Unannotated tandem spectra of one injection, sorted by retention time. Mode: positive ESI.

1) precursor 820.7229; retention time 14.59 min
133.088: 2 | 221.133: 1 |
429.234: 2 | 430.241: 3 |
467.397: 2 | 473.334: 1 |
519.439: 2 | 521.453: 20 |
522.462: 1 | 523.470: 12 |
547.472: 23 | 548.457: 2 |
549.486: 17 | 575.498: 17 |
577.514: 3 | 603.514: 1 |
603.533: 3 | 635.378: 7 |
682.469: 1 | 700.480: 1 |
743.612: 6 | 762.584: 1 |
785.659: 4 | 803.676: 1 |
803.702: 1 | 820.734: 100

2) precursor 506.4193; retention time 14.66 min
88.114: 47 | 102.133: 4 |
116.144: 97 | 506.417: 100

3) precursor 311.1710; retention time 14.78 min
80.950: 27 | 84.081: 27 |
88.111: 42 | 107.966: 100 |
210.159: 32 | 225.879: 89 |
283.176: 100

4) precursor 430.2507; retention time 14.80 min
73.033: 4 | 88.115: 19 |
102.128: 100 | 128.956: 3 |
196.956: 3 | 204.909: 3 |
262.978: 17 | 271.155: 5 |
281.939: 4 | 344.987: 32 |
369.890: 6 | 369.952: 9 |
370.064: 6 | 430.245: 67

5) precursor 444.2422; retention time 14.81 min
128.957: 5 | 139.108: 4 |
165.096: 5 | 185.117: 10 |
227.056: 5 | 233.194: 5 |
315.179: 45 | 315.253: 18 |
339.010: 4 | 340.003: 7 |
383.901: 6 | 399.227: 10 |
427.305: 100 | 427.377: 35 |
444.245: 56

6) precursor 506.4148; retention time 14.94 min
88.113: 30 | 102.130: 5 |
116.144: 80 | 341.973: 18 |
506.415: 100

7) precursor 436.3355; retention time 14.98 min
88.114: 11 | 102.129: 8 |
149.023: 14 | 167.040: 1 |
213.937: 2 | 263.053: 16 |
271.974: 20 | 315.924: 5 |
332.037: 2 | 348.035: 4 |
353.203: 6 | 357.937: 4 |
391.286: 39 | 436.335: 100

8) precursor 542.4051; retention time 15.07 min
88.114: 12 | 196.973: 1 |
225.009: 10 | 235.027: 9 |
253.037: 8 | 477.290: 7 |
482.077: 1 | 495.294: 1 |
507.334: 34 | 525.346: 2 |
542.397: 100

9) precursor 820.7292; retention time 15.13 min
221.045: 1 | 429.243: 3 |
430.240: 2 | 519.432: 1 |
521.456: 19 | 523.472: 12 |
547.470: 19 | 549.486: 10 |
575.504: 14 | 577.515: 5 |
603.531: 7 | 635.387: 4 |
743.620: 4 | 785.661: 2 |
803.676: 1 | 820.734: 100

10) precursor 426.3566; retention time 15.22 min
88.114: 79 | 100.115: 8 |
102.126: 3 | 261.976: 4 |
336.882: 3 | 354.879: 3 |
366.118: 7 | 426.358: 100

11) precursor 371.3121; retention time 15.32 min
59.064: 62 | 88.112: 78 |
102.126: 26 | 107.965: 15 |
129.057: 32 | 147.065: 11 |
245.108: 37 | 266.999: 50 |
310.930: 42 | 311.013: 67 |
311.051: 8 | 311.121: 33 |
355.069: 53 | 371.314: 100

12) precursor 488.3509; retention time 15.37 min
88.111: 2 | 89.060: 1 |
121.068: 2 | 133.085: 2 |
165.091: 4 | 177.110: 2 |
233.182: 1 | 277.218: 3 |
359.203: 16 | 471.331: 41 |
488.358: 100

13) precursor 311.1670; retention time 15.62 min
80.946: 13 | 80.952: 20 |
82.944: 13 | 88.112: 21 |
107.967: 57 | 210.158: 21 |
276.198: 73 | 277.173: 24 |
293.246: 37 | 294.200: 100

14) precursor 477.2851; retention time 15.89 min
88.115: 3 | 128.951: 2 |
187.026: 2 | 254.900: 2 |
263.011: 2 | 263.057: 3 |
269.028: 2 | 269.039: 3 |
294.944: 2 | 312.902: 2 |
332.023: 2 | 345.094: 9 |
348.003: 6 | 356.918: 2 |
356.933: 2 | 356.955: 9 |
372.924: 3 | 394.237: 1 |
398.920: 3 | 398.977: 6 |
414.019: 2 | 416.924: 3 |
416.947: 9 | 416.987: 3 |
433.036: 4 | 433.055: 2 |
433.076: 2 | 477.280: 100

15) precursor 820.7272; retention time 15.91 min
133.086: 2 | 429.237: 3 |
430.242: 5 | 521.454: 19 |
521.485: 1 | 522.456: 1 |
523.472: 13 | 547.468: 17 |
548.466: 1 | 549.488: 9 |
574.503: 1 | 575.503: 16 |
577.515: 6 | 579.521: 1 |
603.518: 1 | 603.541: 4 |
635.383: 7 | 700.489: 2 |
725.623: 1 | 743.622: 5 |
760.494: 1 | 760.526: 1 |
762.589: 2 | 785.638: 1 |
803.538: 1 | 803.650: 2 |
803.683: 3 | 820.735: 100

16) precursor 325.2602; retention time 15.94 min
88.114: 100 | 107.968: 17 |
169.964: 11 | 171.078: 14 |
183.011: 8 | 198.158: 12 |
204.974: 8 | 205.011: 8 |
205.028: 12 | 223.096: 5 |
223.106: 11 | 224.072: 13 |
224.119: 9 | 238.158: 31 |
241.141: 14 | 242.179: 20 |
264.962: 54 | 264.984: 28 |
265.015: 33 | 265.047: 9 |
265.961: 14 | 325.255: 85

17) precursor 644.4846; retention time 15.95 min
89.062: 3 | 133.088: 6 |
265.158: 3 | 459.276: 16 |
584.170: 3 | 609.491: 4 |
644.491: 100

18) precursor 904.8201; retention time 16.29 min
577.516: 3 | 602.519: 2 |
603.531: 22 | 604.535: 14 |
605.544: 43 | 606.554: 2 |
607.557: 2 | 631.555: 3 |
887.791: 3 | 904.823: 100

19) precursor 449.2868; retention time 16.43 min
59.064: 20 | 102.128: 1 |
328.938: 1 | 388.957: 1 |
449.286: 100

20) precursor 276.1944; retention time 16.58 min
98.975: 11 | 113.951: 5 |
128.956: 20 | 154.977: 3 |
155.974: 25 | 158.014: 28 |
161.100: 12 | 177.127: 10 |
191.029: 12 | 215.970: 16 |
216.028: 11 | 216.054: 29 |
217.160: 4 | 220.131: 20 |
233.192: 10 | 234.185: 81 |
259.112: 4 | 259.125: 4 |
276.195: 100

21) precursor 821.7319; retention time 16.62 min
431.229: 1 | 431.249: 1 |
521.459: 6 | 522.461: 14 |
522.491: 1 | 523.465: 3 |
524.474: 8 | 547.465: 4 |
547.485: 1 | 548.476: 16 |
549.485: 5 | 550.492: 8 |
575.501: 3 | 575.526: 1 |
576.508: 11 | 578.521: 2 |
604.542: 3 | 744.613: 3 |
804.693: 1 | 821.740: 100

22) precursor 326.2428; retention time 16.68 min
73.030: 15 | 87.046: 13 |
88.114: 79 | 102.128: 3 |
107.969: 15 | 131.034: 7 |
175.096: 6 | 179.069: 8 |
239.150: 6 | 265.956: 40 |
265.982: 14 | 266.974: 5 |
281.118: 3 | 309.154: 16 |
309.206: 9 | 309.221: 15 |
326.244: 100

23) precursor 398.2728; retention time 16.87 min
57.074: 13 | 73.032: 20 |
88.113: 100 | 102.130: 12 |
105.029: 11 | 179.070: 13 |
180.975: 18 | 183.104: 11 |
256.970: 12 | 260.934: 11 |
268.970: 22 | 269.036: 14 |
269.104: 58 | 275.213: 17 |
277.879: 20 | 293.902: 12 |
293.953: 12 | 298.110: 12 |
313.020: 18 | 316.192: 19 |
337.880: 12 | 337.964: 45 |
338.181: 12 | 338.969: 46 |
353.974: 16 | 354.013: 25 |
357.157: 13 | 362.079: 13

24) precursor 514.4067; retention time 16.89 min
88.113: 30 | 102.130: 2 |
123.940: 1 | 134.093: 2 |
145.047: 1 | 301.140: 4 |
328.196: 4 | 333.923: 1 |
371.165: 4 | 413.262: 27 |
429.235: 10 | 454.033: 3 |
454.202: 7 | 470.220: 1 |
497.378: 7 | 514.409: 100

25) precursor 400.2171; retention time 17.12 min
73.031: 4 | 88.113: 23 |
89.061: 3 | 121.063: 4 |
133.084: 4 | 165.094: 3 |
256.970: 2 | 257.967: 4 |
271.153: 35 | 279.929: 4 |
314.986: 2 | 327.200: 12 |
339.970: 9 | 355.195: 8 |
383.278: 61 | 400.218: 100

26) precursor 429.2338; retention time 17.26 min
88.113: 2 | 102.129: 4 |
103.131: 1 | 128.951: 1 |
221.005: 1 | 271.153: 3 |
272.162: 8 | 308.957: 1 |
341.014: 1 | 368.894: 2 |
368.955: 15 | 368.990: 1 |
429.240: 100

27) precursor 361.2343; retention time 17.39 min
98.977: 6 | 128.956: 6 |
154.941: 2 | 163.071: 12 |
164.077: 6 | 180.980: 8 |
198.959: 3 | 198.973: 4 |
212.993: 5 | 229.968: 2 |
240.915: 9 | 240.989: 51 |
254.971: 2 | 257.003: 11 |
278.146: 3 | 278.958: 7 |
298.908: 3 | 300.887: 8 |
300.926: 13 | 300.956: 3 |
300.993: 6 | 301.020: 6 |
301.047: 13 | 301.085: 7 |
316.964: 3 | 326.117: 8 |
344.149: 6 | 361.236: 100

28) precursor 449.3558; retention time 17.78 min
59.063: 100 | 241.056: 7 |
284.950: 4 | 328.969: 17

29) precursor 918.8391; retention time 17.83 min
59.068: 2 | 88.112: 6 |
610.749: 1 | 794.669: 3 |
794.709: 5 | 856.704: 2 |
918.839: 100

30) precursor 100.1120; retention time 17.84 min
53.043: 4 | 55.058: 94 |
83.088: 73 | 100.114: 100

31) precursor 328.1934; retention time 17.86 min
73.031: 9 | 88.112: 5 |
89.064: 15 | 98.984: 9 |
128.954: 3 | 133.084: 10 |
152.060: 4 | 177.105: 2 |
177.113: 10 | 205.120: 6 |
216.031: 2 | 223.946: 8 |
239.145: 2 | 251.993: 3 |
264.967: 3 | 283.175: 70 |
293.165: 5 | 311.171: 69 |
328.196: 100

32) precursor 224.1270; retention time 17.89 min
73.030: 9 | 91.059: 5 |
92.051: 10 | 98.075: 5 |
99.057: 5 | 103.036: 5 |
141.137: 6 | 164.117: 14 |
189.087: 7 | 224.127: 100

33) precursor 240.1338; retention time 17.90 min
73.031: 27 | 80.949: 5 |
84.083: 7 | 85.040: 22 |
89.062: 10 | 114.033: 17 |
127.087: 74 | 133.081: 16 |
134.090: 4 | 140.073: 13 |
153.102: 3 | 157.133: 10 |
180.118: 11 | 195.123: 100 |
198.165: 11 | 205.105: 17 |
223.118: 99 | 223.166: 16

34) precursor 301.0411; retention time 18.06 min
98.975: 6 | 114.922: 4 |
180.976: 100 | 181.014: 5 |
240.994: 51 | 241.038: 40 |
257.011: 6 | 284.185: 7

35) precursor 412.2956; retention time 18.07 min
83.093: 15 | 100.111: 83 |
274.929: 20 | 310.882: 11 |
325.288: 11 | 352.030: 29 |
412.302: 100

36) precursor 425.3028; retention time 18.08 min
59.062: 9 | 170.967: 15 |
172.978: 66 | 194.926: 16 |
198.920: 12 | 215.025: 34 |
216.970: 12 | 242.925: 13 |
244.917: 13 | 244.930: 18 |
258.928: 14 | 259.007: 9 |
260.955: 78 | 261.000: 9 |
271.929: 14 | 282.991: 10 |
298.957: 20 | 303.013: 15 |
304.906: 43 | 304.948: 26 |
304.961: 10 | 304.974: 15 |
304.995: 10 | 320.969: 35 |
321.007: 25 | 364.984: 100 |
380.936: 22 | 404.979: 17

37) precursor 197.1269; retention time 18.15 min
56.968: 7 | 113.035: 53 |
136.923: 5 | 152.928: 27 |
155.078: 24 | 155.093: 11 |
169.893: 23 | 197.125: 100

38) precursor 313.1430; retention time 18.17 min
73.036: 6 | 91.055: 80 |
149.021: 100 | 183.104: 17 |
184.103: 10 | 192.913: 7 |
205.083: 58 | 228.906: 10 |
239.075: 7 | 271.137: 5 |
296.139: 8 | 313.143: 86

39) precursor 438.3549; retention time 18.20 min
88.113: 25 | 255.912: 4 |
256.968: 100 | 257.957: 13 |
257.971: 73 | 317.026: 13 |
318.035: 34 | 332.964: 9

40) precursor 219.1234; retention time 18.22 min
54.989: 7 | 71.954: 3 |
98.976: 100 | 158.997: 13 |
159.033: 41

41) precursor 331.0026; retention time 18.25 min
98.982: 45 | 98.991: 21 |
176.988: 5 | 253.009: 87 |
254.995: 13 | 269.045: 20 |
314.164: 22 | 331.001: 100

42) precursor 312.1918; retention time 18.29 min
57.071: 4 | 57.076: 6 |
73.030: 28 | 73.042: 4 |
77.040: 3 | 87.044: 4 |
89.059: 24 | 91.052: 4 |
100.114: 5 | 121.064: 12 |
133.085: 10 | 133.091: 7 |
165.043: 5 | 165.088: 9 |
183.103: 79 | 193.129: 7 |
195.119: 10 | 205.106: 7 |
239.147: 100 | 267.142: 50 |
295.109: 9 | 295.131: 8 |
295.188: 33 | 295.226: 20

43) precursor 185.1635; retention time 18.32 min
58.067: 9 | 83.002: 5 |
83.999: 13 | 84.083: 46 |
93.075: 4 | 101.010: 6 |
108.081: 2 | 125.021: 9 |
126.091: 47 | 167.103: 10 |
185.166: 100

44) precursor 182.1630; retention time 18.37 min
84.080: 17 | 88.114: 4 |
99.097: 20 | 101.110: 28 |
106.041: 6 | 122.123: 22 |
140.121: 15 | 164.098: 11 |
165.075: 7 | 165.090: 4 |
166.989: 11 | 182.164: 100

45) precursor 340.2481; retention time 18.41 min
57.073: 9 | 73.032: 3 |
87.043: 6 | 88.109: 4 |
88.119: 2 | 98.979: 4 |
99.980: 1 | 102.123: 2 |
113.135: 4 | 158.995: 9 |
165.091: 4 | 171.082: 2 |
183.103: 2 | 211.092: 28 |
217.938: 4 | 219.017: 4 |
220.020: 3 | 220.062: 13 |
239.141: 9 | 256.961: 15 |
257.964: 14 | 280.166: 1 |
296.957: 1 | 298.163: 9 |
321.964: 3 | 323.161: 5 |
340.247: 100

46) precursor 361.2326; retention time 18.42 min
98.975: 8 | 240.986: 100 |
256.997: 4 | 259.001: 6 |
301.042: 19 | 361.234: 19

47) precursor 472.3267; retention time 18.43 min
89.059: 2 | 121.073: 3 |
133.087: 6 | 165.087: 2 |
233.179: 2 | 233.192: 2 |
277.207: 4 | 315.179: 49 |
427.300: 16 | 472.324: 100

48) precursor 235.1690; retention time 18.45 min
57.076: 4 | 86.097: 4 |
98.980: 5 | 103.037: 1 |
113.952: 1 | 114.918: 1 |
114.946: 1 | 123.043: 1 |
151.058: 1 | 157.013: 3 |
157.050: 2 | 158.076: 1 |
174.941: 2 | 174.995: 2 |
175.008: 1 | 179.106: 12 |
190.905: 1 | 192.877: 1 |
193.058: 4 | 193.105: 1 |
216.957: 9 | 217.097: 3 |
218.115: 4 | 235.170: 100

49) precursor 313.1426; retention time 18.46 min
65.041: 7 | 91.055: 61 |
126.022: 3 | 149.024: 100 |
184.099: 6 | 186.885: 4 |
186.894: 8 | 205.084: 40 |
228.898: 4 | 239.067: 13 |
268.894: 3 | 296.154: 6 |
313.139: 78

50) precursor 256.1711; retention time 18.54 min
84.083: 3 | 89.061: 10 |
105.033: 5 | 127.088: 6 |
133.084: 13 | 163.076: 19 |
197.089: 4 | 214.158: 5 |
239.147: 100 | 256.169: 19

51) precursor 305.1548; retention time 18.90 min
88.116: 3 | 96.959: 5 |
113.063: 2 | 139.001: 7 |
157.016: 7 | 184.972: 7 |
184.998: 11 | 245.038: 2 |
245.050: 5 | 305.156: 100

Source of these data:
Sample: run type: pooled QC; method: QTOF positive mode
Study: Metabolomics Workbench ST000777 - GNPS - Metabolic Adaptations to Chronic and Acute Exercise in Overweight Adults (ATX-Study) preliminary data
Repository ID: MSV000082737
